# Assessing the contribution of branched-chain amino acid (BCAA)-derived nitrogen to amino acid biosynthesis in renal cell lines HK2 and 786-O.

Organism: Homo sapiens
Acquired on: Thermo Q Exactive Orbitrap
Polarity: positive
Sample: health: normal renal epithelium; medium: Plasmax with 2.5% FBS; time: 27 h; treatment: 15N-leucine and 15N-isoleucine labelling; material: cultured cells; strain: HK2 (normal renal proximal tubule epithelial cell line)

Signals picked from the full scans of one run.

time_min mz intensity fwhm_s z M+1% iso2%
10.30 220.177 1.0e5 16 - - -
10.30 230.139 9.9e4 11 - - -
10.30 385.315 9.9e4 10 - - -
10.30 236.915 9.4e4 10 - - -
10.30 156.057 9.1e4 10 - - -
10.30 556.439 8.9e4 26 - - -
10.32 128.953 8.1e5 25 - - -
10.32 125.107 2.0e5 21 - - -
10.32 81.044 1.8e5 35 - - -
10.32 335.156 1.3e5 15 - - -
10.32 187.999 1.2e5 13 - - -
10.32 237.169 1.2e5 18 - - -
10.32 316.187 1.0e5 8 - - -
10.32 168.945 1.0e5 10 - - -
10.32 121.966 9.9e4 20 - - -
10.32 304.298 9.3e4 33 - - -
10.34 237.910 2.8e5 42 - - -
10.34 128.070 2.7e5 19 - - -
10.34 253.179 2.1e5 53 - - -
10.34 180.159 1.4e5 43 - - -
10.34 432.067 1.3e5 25 - - -
10.34 261.159 9.7e4 18 - - -
10.34 148.096 9.2e4 20 - - -
10.36 235.912 1.1e6 57 - - -
10.36 105.067 6.4e5 14 - - -
10.36 332.184 3.9e5 45 - - -
10.36 180.044 3.3e5 21 - - -
10.36 364.701 1.7e5 16 - - -
10.36 468.388 1.5e5 19 - - -
10.36 306.253 1.1e5 28 - - -
10.36 160.180 1.1e5 20 - - -
10.36 237.195 1.0e5 34 - - -
10.36 129.102 1.0e5 14 - - -
10.36 112.050 9.5e4 18 - - -
10.36 156.101 9.2e4 13 - - -
10.38 132.065 3.9e5 11 - - -
10.38 220.081 3.5e5 11 - - -
10.38 374.035 3.3e5 9 - - -
10.38 333.568 2.8e5 8 - - -
10.38 491.178 1.9e5 5 - - -
